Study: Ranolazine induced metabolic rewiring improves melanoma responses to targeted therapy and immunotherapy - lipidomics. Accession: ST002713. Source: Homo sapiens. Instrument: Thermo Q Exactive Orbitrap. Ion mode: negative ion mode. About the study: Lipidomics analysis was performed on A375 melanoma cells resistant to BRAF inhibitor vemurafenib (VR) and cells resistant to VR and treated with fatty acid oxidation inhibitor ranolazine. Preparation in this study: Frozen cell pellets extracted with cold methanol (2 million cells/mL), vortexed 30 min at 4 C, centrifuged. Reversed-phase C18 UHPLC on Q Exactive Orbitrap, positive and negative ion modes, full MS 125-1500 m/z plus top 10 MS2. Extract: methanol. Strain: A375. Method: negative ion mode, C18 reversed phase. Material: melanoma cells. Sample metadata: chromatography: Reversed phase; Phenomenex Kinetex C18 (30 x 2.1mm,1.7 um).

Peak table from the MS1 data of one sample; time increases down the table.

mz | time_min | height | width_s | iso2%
353.2706 | 4.01 | 3.0e4 | 15 | -
148.0760 | 4.01 | 1.6e5 | 53 | -
216.1241 | 4.01 | 8.2e4 | 49 | -
224.1293 | 4.01 | 6.3e4 | 39 | -
155.0819 | 4.01 | 4.3e4 | 35 | -
178.0869 | 4.01 | 3.6e4 | 23 | -
151.0505 | 4.01 | 3.6e4 | 16 | -
225.1610 | 4.01 | 2.9e4 | 13 | -
403.2347 | 4.02 | 4.6e4 | 61 | -
533.3529 | 4.02 | 5.0e4 | 41 | -
417.2505 | 4.02 | 4.8e4 | 66 | -
843.8918 | 4.02 | 4.8e4 | 7 | -
829.8766 | 4.02 | 4.5e4 | 6 | -
533.2979 | 4.02 | 4.0e4 | 58 | -
419.2663 | 4.02 | 3.2e4 | 5 | -
535.4061 | 4.02 | 2.6e4 | 4 | -
397.3331 | 4.03 | 5.0e4 | 68 | -
593.3743 | 4.03 | 4.2e4 | 21 | -
306.2019 | 4.03 | 4.1e4 | 59 | -
137.0599 | 4.03 | 3.9e4 | 62 | -
391.3059 | 4.03 | 3.2e4 | 9 | -
455.2291 | 4.04 | 3.1e4 | 43 | -
397.2602 | 4.04 | 2.7e4 | 3 | -
164.0711 | 4.05 | 3.9e4 | 39 | -
547.3135 | 4.06 | 2.6e4 | 7 | -
300.1823 | 4.06 | 2.6e4 | 3 | -
253.1562 | 4.07 | 3.0e4 | 11 | -
212.0928 | 4.07 | 2.8e4 | 10 | -
463.2566 | 4.07 | 2.7e4 | 4 | -
256.1561 | 4.07 | 2.7e4 | 5 | -
219.1139 | 4.07 | 2.5e4 | 3 | -
871.9235 | 4.08 | 3.3e4 | 5 | -
794.5474 | 4.08 | 3.2e4 | 5 | -
198.0770 | 4.08 | 3.0e4 | 15 | -
885.9396 | 4.08 | 2.9e4 | 4 | -
267.2336 | 4.08 | 2.5e4 | 5 | -
641.5735 | 4.10 | 2.8e4 | 5 | -
529.2650 | 4.11 | 3.0e4 | 7 | -
319.1405 | 4.11 | 2.5e4 | 9 | -
175.1334 | 4.11 | 3.2e4 | 5 | -
267.1721 | 4.11 | 2.6e4 | 10 | -
254.1405 | 4.11 | 2.5e4 | 5 | -
421.2096 | 4.12 | 2.9e4 | 5 | -
277.0674 | 4.13 | 3.3e4 | 16 | -
241.0720 | 4.13 | 2.6e4 | 5 | -
284.1619 | 4.13 | 2.4e4 | 3 | -
529.3024 | 4.13 | 2.5e4 | 4 | -
447.2613 | 4.14 | 2.4e4 | 3 | -
301.0935 | 4.15 | 2.8e4 | 5 | -
411.2030 | 4.15 | 2.6e4 | 4 | -
499.2558 | 4.16 | 2.4e4 | 5 | -
163.0870 | 4.17 | 5.9e4 | 40 | -
188.1289 | 4.17 | 5.2e4 | 38 | -
197.0929 | 4.17 | 4.1e4 | 24 | -
213.1244 | 4.17 | 4.0e4 | 11 | -
257.1505 | 4.17 | 3.6e4 | 20 | -
126.0550 | 4.17 | 2.8e4 | 12 | -
240.1608 | 4.17 | 2.8e4 | 12 | -
127.0867 | 4.17 | 2.7e4 | 2 | -
281.1512 | 4.17 | 2.7e4 | 7 | -
236.1409 | 4.17 | 2.7e4 | 2 | -
237.1248 | 4.17 | 2.5e4 | 4 | -
267.2336 | 4.17 | 2.3e4 | 4 | -
225.1246 | 4.18 | 4.7e4 | 39 | -
156.0659 | 4.18 | 3.5e4 | 11 | -
189.1129 | 4.18 | 3.4e4 | 13 | -
174.1131 | 4.18 | 3.4e4 | 12 | -
141.0912 | 4.18 | 2.9e4 | 11 | -
175.1334 | 4.18 | 2.8e4 | 5 | -
267.1358 | 4.18 | 2.8e4 | 4 | -
300.1823 | 4.18 | 2.8e4 | 4 | -
165.1027 | 4.18 | 2.6e4 | 4 | -
302.1980 | 4.18 | 2.5e4 | 5 | -
284.1705 | 4.18 | 2.4e4 | 5 | -
181.0865 | 4.18 | 2.4e4 | 10 | -
221.0671 | 4.19 | 2.6e4 | 11 | -
134.0602 | 4.19 | 2.1e4 | 2 | -
204.9730 | 4.22 | 2.5e4 | 13 | -
427.3075 | 4.22 | 2.1e4 | 4 | -
153.0549 | 4.23 | 2.8e4 | 8 | -
222.1136 | 4.23 | 2.5e4 | 4 | -
248.1408 | 4.23 | 2.4e4 | 4 | -
274.1384 | 4.25 | 2.6e4 | 9 | -
529.3022 | 4.26 | 2.5e4 | 4 | -
191.1074 | 4.29 | 2.6e4 | 7 | -
353.2706 | 4.29 | 2.5e4 | 5 | -
633.6205 | 4.29 | 2.3e4 | 4 | -
161.9129 | 4.30 | 5.5e4 | 45 | -
788.5493 | 4.31 | 6.0e4 | 5 | -
160.9731 | 4.31 | 3.7e4 | 16 | -
365.2666 | 4.31 | 3.1e4 | 39 | -
243.9533 | 4.31 | 3.0e4 | 9 | -
318.1647 | 4.31 | 2.3e4 | 4 | -
136.8907 | 4.31 | 4.1e4 | 6 | -
509.3627 | 4.31 | 3.9e4 | 28 | -
239.2019 | 4.31 | 2.3e4 | 3 | -
374.1914 | 4.32 | 3.0e4 | 9 | -
427.3072 | 4.32 | 2.7e4 | 14 | -
391.3063 | 4.32 | 2.7e4 | 19 | -
281.1252 | 4.33 | 3.1e4 | 21 | -
273.1713 | 4.33 | 2.6e4 | 6 | -
766.5419 | 4.33 | 1.4e5 | 4 | 26
716.5250 | 4.33 | 1.3e5 | 4 | -
134.8937 | 4.33 | 1.2e5 | 7 | -
846.6232 | 4.33 | 1.2e5 | 4 | -
722.5144 | 4.33 | 1.0e5 | 4 | -
748.5298 | 4.33 | 9.6e4 | 4 | -
750.5452 | 4.33 | 8.8e4 | 4 | -
816.5784 | 4.33 | 8.2e4 | 4 | -
790.5625 | 4.33 | 7.8e4 | 5 | -
794.5468 | 4.33 | 7.7e4 | 5 | -
847.5835 | 4.33 | 7.5e4 | 4 | -
156.9803 | 4.33 | 7.5e4 | 10 | -
746.5146 | 4.33 | 7.3e4 | 3 | -
700.5301 | 4.33 | 7.2e4 | 3 | -
774.5459 | 4.33 | 5.1e4 | 3 | -
849.5987 | 4.33 | 4.7e4 | 4 | -
427.2340 | 4.33 | 4.5e4 | 62 | -
804.5777 | 4.33 | 4.4e4 | 5 | -
820.5621 | 4.33 | 4.4e4 | 3 | -
793.5324 | 4.33 | 4.0e4 | 5 | -
728.5612 | 4.33 | 3.9e4 | 2 | -
490.1307 | 4.33 | 3.7e4 | 6 | -
842.5935 | 4.33 | 3.5e4 | 3 | -
714.5101 | 4.33 | 3.4e4 | 3 | -
792.5785 | 4.33 | 3.3e4 | 4 | -
492.1276 | 4.33 | 3.1e4 | 6 | -
391.3172 | 4.33 | 3.0e4 | 12 | -
832.6092 | 4.33 | 2.9e4 | 2 | -
360.2396 | 4.33 | 2.9e4 | 15 | -
450.1988 | 4.33 | 2.9e4 | 3 | -
451.4528 | 4.33 | 2.8e4 | 22 | -
390.2951 | 4.33 | 2.7e4 | 4 | -
593.3740 | 4.33 | 2.7e4 | 10 | -
483.3700 | 4.33 | 2.5e4 | 4 | -
162.8383 | 4.33 | 2.4e4 | 5 | -
885.5519 | 4.34 | 7.9e4 | 5 | -
467.2873 | 4.34 | 5.7e4 | 59 | -
863.5669 | 4.34 | 5.3e4 | 5 | -
790.5373 | 4.34 | 5.2e4 | 4 | -
764.5208 | 4.34 | 5.1e4 | 3 | -
861.5520 | 4.34 | 3.7e4 | 3 | -
807.5523 | 4.34 | 3.3e4 | 2 | -
819.5533 | 4.34 | 3.2e4 | 4 | -
535.4084 | 4.34 | 2.3e4 | 4 | -
375.2943 | 4.35 | 3.7e4 | 47 | -
292.0258 | 4.36 | 4.7e4 | 25 | -
411.2030 | 4.36 | 3.2e4 | 26 | -
393.2142 | 4.36 | 3.2e4 | 27 | -
377.1827 | 4.37 | 2.6e4 | 6 | -
547.3133 | 4.37 | 3.0e4 | 12 | -
215.0560 | 4.37 | 2.5e4 | 10 | -
335.1720 | 4.38 | 2.9e4 | 14 | -
529.3021 | 4.38 | 2.6e4 | 4 | -
158.0815 | 4.38 | 2.2e4 | 2 | -
493.2670 | 4.39 | 4.0e4 | 57 | -
475.2922 | 4.39 | 3.1e4 | 25 | -
573.2922 | 4.39 | 2.8e4 | 24 | -
353.2703 | 4.39 | 2.7e4 | 23 | -
166.9931 | 4.39 | 4.8e4 | 67 | -
207.1389 | 4.39 | 4.0e4 | 66 | -
529.2647 | 4.39 | 3.4e4 | 35 | -
463.2564 | 4.39 | 3.3e4 | 35 | -
363.1671 | 4.39 | 2.6e4 | 23 | -
365.1375 | 4.39 | 2.1e4 | 2 | -
517.2664 | 4.40 | 5.0e4 | 64 | -
496.2412 | 4.40 | 2.6e4 | 3 | -
233.1548 | 4.40 | 2.5e4 | 3 | -
267.2335 | 4.41 | 3.2e4 | 6 | -
347.1359 | 4.41 | 2.7e4 | 6 | -
340.2038 | 4.41 | 2.7e4 | 15 | -
272.1227 | 4.41 | 2.5e4 | 7 | -
492.2095 | 4.41 | 2.3e4 | 3 | -
226.1449 | 4.41 | 3.1e4 | 4 | -
481.4271 | 4.41 | 2.7e4 | 6 | -
131.0703 | 4.41 | 2.5e4 | 8 | -
415.1615 | 4.42 | 3.0e4 | 20 | -
297.2075 | 4.42 | 2.9e4 | 30 | -
501.3081 | 4.42 | 2.7e4 | 3 | -
172.1054 | 4.42 | 2.1e4 | 4 | -
301.1298 | 4.43 | 9.3e4 | 109 | -
375.2397 | 4.43 | 3.1e4 | 19 | -
229.1809 | 4.43 | 2.7e4 | 24 | -
508.2404 | 4.43 | 2.6e4 | 18 | -
543.2812 | 4.43 | 2.5e4 | 5 | -
409.3333 | 4.43 | 2.2e4 | 3 | -
209.1293 | 4.43 | 2.2e4 | 4 | -
494.2250 | 4.43 | 2.9e4 | 25 | -
561.2917 | 4.43 | 2.8e4 | 14 | -
524.2357 | 4.43 | 2.7e4 | 5 | -
367.2495 | 4.43 | 2.7e4 | 5 | -
191.1073 | 4.43 | 2.6e4 | 15 | -
195.1387 | 4.43 | 2.6e4 | 13 | -
300.1541 | 4.43 | 2.4e4 | 6 | -
127.0389 | 4.43 | 2.4e4 | 3 | -
311.1869 | 4.43 | 2.2e4 | 6 | -
323.1506 | 4.44 | 2.4e4 | 5 | -
403.2711 | 4.44 | 2.3e4 | 3 | -
436.2067 | 4.44 | 9.6e4 | 63 | -
160.8412 | 4.44 | 3.1e4 | 15 | -
533.2614 | 4.44 | 3.0e4 | 15 | -
214.1526 | 4.44 | 2.9e4 | 42 | -
531.3180 | 4.44 | 2.8e4 | 16 | -
256.2002 | 4.44 | 2.6e4 | 30 | -
330.1648 | 4.45 | 3.3e4 | 23 | -
353.1614 | 4.45 | 3.2e4 | 39 | -
433.2089 | 4.46 | 6.3e4 | 73 | -
435.2610 | 4.46 | 3.2e4 | 25 | -
216.0956 | 4.46 | 3.0e4 | 26 | -
545.2594 | 4.46 | 2.8e4 | 7 | -
559.2762 | 4.46 | 2.8e4 | 15 | -
232.9755 | 4.46 | 6.4e4 | 19 | -
450.1985 | 4.46 | 3.0e4 | 22 | -
512.2359 | 4.46 | 2.8e4 | 24 | -
421.2457 | 4.46 | 2.8e4 | 18 | -
233.1548 | 4.46 | 2.5e4 | 12 | -
162.0189 | 4.46 | 2.1e4 | 3 | -
241.0719 | 4.47 | 3.0e4 | 32 | -
369.2288 | 4.47 | 2.6e4 | 16 | -
587.3430 | 4.47 | 2.5e4 | 2 | -
203.0922 | 4.47 | 2.3e4 | 5 | -
331.1405 | 4.48 | 1.0e5 | 107 | -
288.0312 | 4.48 | 8.3e4 | 56 | -
499.2555 | 4.48 | 3.3e4 | 25 | -
204.9729 | 4.48 | 2.9e4 | 19 | -
246.1067 | 4.48 | 2.6e4 | 10 | -
158.0815 | 4.48 | 2.2e4 | 3 | -
199.8047 | 4.48 | 1.2e5 | 27 | -
325.1301 | 4.48 | 3.9e4 | 61 | -
274.1383 | 4.48 | 3.6e4 | 26 | -
509.4218 | 4.48 | 3.0e4 | 5 | -
531.2439 | 4.48 | 2.8e4 | 5 | -
496.2408 | 4.48 | 2.7e4 | 7 | -
413.2916 | 4.48 | 2.6e4 | 8 | -
135.0441 | 4.48 | 2.2e4 | 5 | -
447.2247 | 4.49 | 6.8e4 | 70 | -
459.2241 | 4.49 | 6.3e4 | 68 | -
292.0620 | 4.49 | 6.2e4 | 25 | -
471.2607 | 4.49 | 5.2e4 | 67 | -
471.2239 | 4.49 | 4.1e4 | 62 | -
399.1667 | 4.49 | 4.1e4 | 58 | -
405.1782 | 4.49 | 3.8e4 | 54 | -
290.9694 | 4.49 | 3.4e4 | 37 | -
353.3068 | 4.49 | 3.4e4 | 32 | -
453.2349 | 4.49 | 3.4e4 | 24 | -
401.2551 | 4.49 | 3.2e4 | 40 | -
367.2859 | 4.49 | 3.0e4 | 23 | -
225.1860 | 4.49 | 2.8e4 | 18 | -
552.2670 | 4.49 | 2.8e4 | 21 | -
242.1115 | 4.49 | 2.7e4 | 12 | -
549.2929 | 4.49 | 2.6e4 | 12 | -
391.3169 | 4.49 | 2.6e4 | 13 | -
181.0535 | 4.49 | 2.4e4 | 10 | -
432.2335 | 4.49 | 2.4e4 | 6 | -
162.8383 | 4.49 | 2.4e4 | 10 | -
367.2495 | 4.49 | 2.4e4 | 8 | -
589.3223 | 4.49 | 2.2e4 | 5 | -
408.1519 | 4.49 | 2.2e4 | 5 | -
525.2508 | 4.50 | 9.4e4 | 70 | -
445.2090 | 4.50 | 6.6e4 | 72 | -
183.0365 | 4.50 | 6.1e4 | 23 | -
321.1561 | 4.50 | 3.7e4 | 61 | -
535.2773 | 4.50 | 2.8e4 | 10 | -
499.2921 | 4.50 | 2.8e4 | 21 | -
397.2965 | 4.50 | 2.5e4 | 12 | -
550.2515 | 4.50 | 2.4e4 | 6 | -
492.1273 | 4.50 | 2.3e4 | 3 | -
469.2805 | 4.50 | 2.3e4 | 3 | -
477.2503 | 4.50 | 9.4e4 | 69 | -
575.3083 | 4.50 | 2.9e4 | 12 | -
228.1241 | 4.50 | 2.5e4 | 8 | -
277.0672 | 4.51 | 4.5e4 | 22 | -
467.3749 | 4.51 | 3.3e4 | 42 | -
447.2609 | 4.51 | 3.2e4 | 32 | -
415.2709 | 4.51 | 2.1e4 | 7 | -
535.3130 | 4.51 | 2.6e4 | 13 | -
371.2809 | 4.51 | 2.6e4 | 13 | -
429.1769 | 4.52 | 3.5e4 | 29 | -
411.2395 | 4.52 | 2.6e4 | 25 | -
299.0776 | 4.52 | 2.5e4 | 12 | -
216.0131 | 4.52 | 2.0e4 | 3 | -
391.2347 | 4.53 | 2.9e4 | 25 | -
465.2350 | 4.53 | 2.8e4 | 8 | -
239.2018 | 4.53 | 2.7e4 | 14 | -
301.1447 | 4.53 | 2.4e4 | 6 | -
127.0389 | 4.53 | 2.1e4 | 8 | -
333.1563 | 4.54 | 9.9e4 | 70 | -
547.2760 | 4.54 | 3.3e4 | 27 | -
421.2098 | 4.54 | 3.1e4 | 33 | -
411.3123 | 4.54 | 2.9e4 | 19 | -
481.4276 | 4.54 | 2.7e4 | 3 | -
403.2710 | 4.54 | 2.6e4 | 3 | -
413.1568 | 4.54 | 2.2e4 | 2 | -
457.3178 | 4.54 | 2.2e4 | 3 | -
305.1614 | 4.55 | 4.8e4 | 66 | -
194.0489 | 4.55 | 3.1e4 | 21 | -
633.6204 | 4.55 | 2.6e4 | 5 | -
267.2335 | 4.55 | 2.5e4 | 7 | -
311.1868 | 4.55 | 2.3e4 | 8 | -
153.0549 | 4.55 | 2.4e4 | 19 | -
335.1719 | 4.56 | 2.7e4 | 12 | -
250.1452 | 4.57 | 2.8e4 | 16 | -
513.2698 | 4.57 | 3.0e4 | 14 | -
495.2818 | 4.57 | 2.7e4 | 7 | -
425.2916 | 4.57 | 2.6e4 | 16 | -
501.2349 | 4.58 | 3.7e4 | 52 | -
441.2136 | 4.58 | 3.5e4 | 33 | -
485.2764 | 4.58 | 3.4e4 | 35 | -
272.1227 | 4.58 | 2.5e4 | 10 | -
535.3130 | 4.58 | 2.4e4 | 9 | -
427.3071 | 4.58 | 2.4e4 | 10 | -
522.2200 | 4.58 | 2.2e4 | 4 | -
209.1293 | 4.59 | 2.9e4 | 7 | -
469.2444 | 4.59 | 2.5e4 | 14 | -
181.0864 | 4.59 | 2.2e4 | 7 | -
547.3130 | 4.60 | 2.9e4 | 15 | -
487.2923 | 4.60 | 2.8e4 | 13 | -
295.1190 | 4.60 | 2.3e4 | 7 | -
469.2803 | 4.60 | 2.2e4 | 6 | -
367.1767 | 4.60 | 2.2e4 | 3 | -
167.0819 | 4.60 | 2.8e4 | 10 | -
425.1838 | 4.60 | 2.2e4 | 3 | -
383.2447 | 4.61 | 3.3e4 | 31 | -
478.2534 | 4.61 | 2.7e4 | 20 | -
149.0712 | 4.62 | 2.9e4 | 8 | -
139.0867 | 4.62 | 2.5e4 | 2 | -
387.2394 | 4.62 | 2.3e4 | 10 | -
427.2706 | 4.62 | 2.3e4 | 7 | -
432.2331 | 4.62 | 2.2e4 | 2 | -
531.2443 | 4.62 | 2.5e4 | 5 | -
483.3699 | 4.62 | 2.2e4 | 6 | -
269.1510 | 4.63 | 4.0e4 | 8 | -
226.1449 | 4.63 | 3.8e4 | 11 | -
169.0975 | 4.63 | 3.4e4 | 8 | -
214.1448 | 4.63 | 3.2e4 | 3 | -
157.0974 | 4.63 | 3.2e4 | 8 | -
198.1132 | 4.63 | 3.1e4 | 3 | -
214.1083 | 4.63 | 3.0e4 | 5 | -
158.0815 | 4.63 | 2.6e4 | 3 | -
181.0977 | 4.63 | 2.6e4 | 5 | -
183.1133 | 4.63 | 2.5e4 | 5 | -
195.1135 | 4.63 | 2.4e4 | 4 | -
210.1133 | 4.63 | 2.4e4 | 4 | -
487.2185 | 4.64 | 3.6e4 | 34 | -
150.0664 | 4.64 | 3.5e4 | 11 | -
327.1093 | 4.64 | 3.2e4 | 43 | -
228.1241 | 4.64 | 3.2e4 | 7 | -
182.0817 | 4.64 | 2.8e4 | 9 | -
172.0973 | 4.64 | 2.7e4 | 7 | -
492.2092 | 4.64 | 2.5e4 | 9 | -
151.0868 | 4.64 | 2.0e4 | 3 | -
451.2565 | 4.64 | 2.9e4 | 23 | -
537.4897 | 4.64 | 2.7e4 | 25 | -
369.2288 | 4.64 | 2.4e4 | 3 | -
388.2074 | 4.64 | 2.4e4 | 4 | -
570.2777 | 4.64 | 2.3e4 | 4 | -
135.0441 | 4.64 | 2.3e4 | 2 | -
475.2197 | 4.65 | 4.1e4 | 56 | -
515.2501 | 4.65 | 3.6e4 | 33 | -
441.3229 | 4.65 | 2.7e4 | 29 | -
549.2929 | 4.65 | 2.6e4 | 4 | -
481.4272 | 4.65 | 2.4e4 | 7 | -
411.3123 | 4.65 | 2.3e4 | 5 | -
529.3021 | 4.65 | 3.2e4 | 18 | -
545.2969 | 4.65 | 3.2e4 | 34 | -
419.2661 | 4.65 | 2.8e4 | 8 | -
543.2818 | 4.66 | 2.9e4 | 10 | -
375.1818 | 4.66 | 2.8e4 | 17 | -
164.0710 | 4.66 | 2.7e4 | 16 | -
170.0816 | 4.66 | 2.3e4 | 4 | -
415.2708 | 4.66 | 2.2e4 | 9 | -
461.2040 | 4.67 | 3.8e4 | 16 | -
407.1943 | 4.67 | 3.3e4 | 40 | -
304.0865 | 4.67 | 3.2e4 | 20 | -
371.1355 | 4.67 | 3.1e4 | 23 | -
315.2180 | 4.67 | 2.7e4 | 8 | -
559.3135 | 4.67 | 2.7e4 | 18 | -
299.0775 | 4.67 | 2.6e4 | 5 | -
300.1540 | 4.67 | 2.3e4 | 3 | -
568.2624 | 4.67 | 2.1e4 | 2 | -
403.1620 | 4.67 | 3.3e4 | 16 | -
329.2340 | 4.67 | 3.2e4 | 35 | -
397.2600 | 4.67 | 2.9e4 | 32 | -
375.2395 | 4.67 | 2.8e4 | 3 | -
358.1963 | 4.67 | 2.5e4 | 3 | -
545.2596 | 4.67 | 2.3e4 | 6 | -
283.0826 | 4.67 | 2.3e4 | 6 | -
509.4217 | 4.67 | 2.2e4 | 2 | -
517.2292 | 4.67 | 2.2e4 | 5 | -
417.1924 | 4.68 | 3.1e4 | 26 | -
473.2031 | 4.68 | 2.9e4 | 24 | -
215.0560 | 4.68 | 2.8e4 | 9 | -
374.1914 | 4.68 | 2.5e4 | 12 | -
361.1513 | 4.69 | 4.9e4 | 33 | -
371.2445 | 4.69 | 3.1e4 | 29 | -
210.0440 | 4.69 | 2.6e4 | 3 | -
385.2967 | 4.69 | 2.5e4 | 8 | -
311.1868 | 4.69 | 2.5e4 | 7 | -
559.2761 | 4.69 | 2.2e4 | 3 | -
417.1773 | 4.69 | 5.1e4 | 62 | -
